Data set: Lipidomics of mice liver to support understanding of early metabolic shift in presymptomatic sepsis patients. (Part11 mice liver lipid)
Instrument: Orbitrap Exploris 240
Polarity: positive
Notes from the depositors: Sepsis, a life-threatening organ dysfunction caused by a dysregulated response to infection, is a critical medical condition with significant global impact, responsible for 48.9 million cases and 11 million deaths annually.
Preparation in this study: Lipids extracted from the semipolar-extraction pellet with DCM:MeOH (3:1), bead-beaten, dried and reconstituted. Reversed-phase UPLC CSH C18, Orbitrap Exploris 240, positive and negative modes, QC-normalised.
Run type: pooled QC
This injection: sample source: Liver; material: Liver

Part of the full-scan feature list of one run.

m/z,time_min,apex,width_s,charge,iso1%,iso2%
243.183,0.54,1.1e7,3,2,27,-
485.358,0.55,6.6e6,3,1,31,5
384.772,0.55,6.4e6,3,2,42,-
202.180,0.56,1.9e7,3,1,12,-
316.212,0.58,3.3e7,3,1,18,-
279.116,0.59,1.5e7,3,-,-,-
599.390,0.59,1.3e7,3,1,29,-
300.199,0.59,6.7e6,2,-,-,-
221.111,0.60,3.6e8,3,1,12,4
238.099,0.62,1.4e9,3,1,15,32
207.057,0.62,6.9e7,3,-,-,-
220.089,0.62,4.1e7,3,1,17,26
202.078,0.62,3.9e7,3,1,12,-
209.054,0.62,2.0e7,3,1,18,-
203.086,0.62,1.0e7,3,-,-,-
239.097,0.62,6.3e6,3,-,-,-
430.244,0.64,1.3e7,3,1,20,-
224.084,0.64,9.8e6,3,-,-,-
205.079,0.71,4.1e7,3,1,11,5
393.286,0.72,9.0e6,3,1,25,-
376.259,0.72,6.3e6,3,1,25,-
449.348,0.73,1.6e7,3,1,27,-
415.211,0.74,6.7e8,3,1,26,5
488.301,0.74,3.7e8,3,1,29,6
460.269,0.74,2.3e8,3,1,30,5
432.238,0.74,2.1e8,3,1,26,4
474.285,0.74,5.3e7,3,1,29,5
846.442,0.74,2.8e7,3,1,42,15
458.254,0.74,2.6e7,3,1,28,-
202.078,0.74,2.3e7,3,1,11,-
453.167,0.74,2.0e7,3,1,27,8
281.138,0.74,1.8e7,3,1,19,-
295.118,0.74,1.1e7,3,1,14,-
437.193,0.74,1.1e7,3,1,25,4
652.304,0.74,8.0e6,3,1,59,45
397.201,0.74,7.3e6,3,1,31,-
502.316,0.74,6.0e6,3,1,40,-
223.064,0.88,1.5e7,3,-,-,-
297.082,0.88,5.2e6,3,-,-,-
568.340,0.99,7.6e7,3,1,35,8
544.340,1.03,5.8e7,3,1,31,6
526.293,1.03,1.5e7,4,1,32,7
297.082,1.07,1.4e8,3,-,-,-
520.340,1.07,9.7e7,3,1,29,6
223.064,1.07,9.5e7,3,-,-,-
389.112,1.07,8.0e7,3,1,31,18
299.062,1.07,5.7e7,3,1,19,12
371.101,1.07,4.6e7,3,1,31,17
298.082,1.07,3.0e7,3,-,-,-
299.078,1.07,1.7e7,3,1,16,4
225.043,1.07,1.4e7,3,-,-,-
281.051,1.07,1.4e7,3,-,-,-
411.094,1.07,1.2e7,5,1,38,20
224.062,1.07,1.1e7,3,1,10,7
427.068,1.07,8.9e6,5,1,32,26
355.070,1.07,8.8e6,3,1,28,18
225.060,1.07,8.1e6,3,-,-,-
202.078,1.07,6.6e6,3,1,10,-
434.170,1.08,2.7e7,4,1,35,22
502.293,1.09,8.5e6,3,1,30,6
546.355,1.16,6.0e6,3,1,31,6
356.389,1.21,7.0e6,3,1,24,3
522.355,1.33,1.5e7,4,1,29,6
496.340,1.34,1.4e8,4,1,27,5
529.399,1.40,8.4e6,4,1,27,-
463.131,1.41,5.0e8,4,1,42,26
297.082,1.41,2.3e8,4,-,-,-
445.120,1.41,1.9e8,4,1,41,24
508.188,1.41,9.2e7,5,1,45,28
202.078,1.41,2.2e7,4,1,11,-
225.060,1.41,2.0e7,4,-,-,-
501.087,1.41,1.9e7,6,1,40,29
467.125,1.41,1.3e7,4,1,24,-
522.204,1.41,1.3e7,5,-,-,-
301.058,1.41,1.1e7,4,1,17,-
454.293,1.41,1.0e7,4,1,26,-
523.205,1.41,7.0e6,5,1,50,19
371.101,1.42,2.5e8,4,1,33,19
223.064,1.42,1.9e8,4,-,-,-
480.157,1.42,1.1e8,4,1,42,28
299.062,1.42,8.7e7,4,-,-,-
298.082,1.42,4.5e7,4,-,-,-
355.070,1.42,3.1e7,4,1,31,18
299.078,1.42,2.8e7,4,1,21,4
485.112,1.42,2.7e7,6,1,44,27
281.051,1.42,2.4e7,4,-,-,-
225.043,1.42,2.3e7,4,-,-,-
224.062,1.42,2.3e7,4,1,9,7
300.061,1.42,2.0e7,4,-,-,-
429.089,1.42,1.2e7,4,1,44,33
227.022,1.42,7.4e6,4,-,-,-
248.059,1.42,5.3e6,4,-,-,-
480.309,1.48,6.2e6,4,1,28,-
523.097,1.52,5.8e6,3,1,48,32
355.070,1.55,6.7e6,4,1,27,17
524.371,1.90,5.1e7,5,1,30,6
582.207,1.99,1.2e8,6,1,51,34
559.131,1.99,2.4e7,6,1,48,33
575.105,1.99,2.1e7,6,1,52,37
445.120,1.99,1.6e7,5,-,-,-
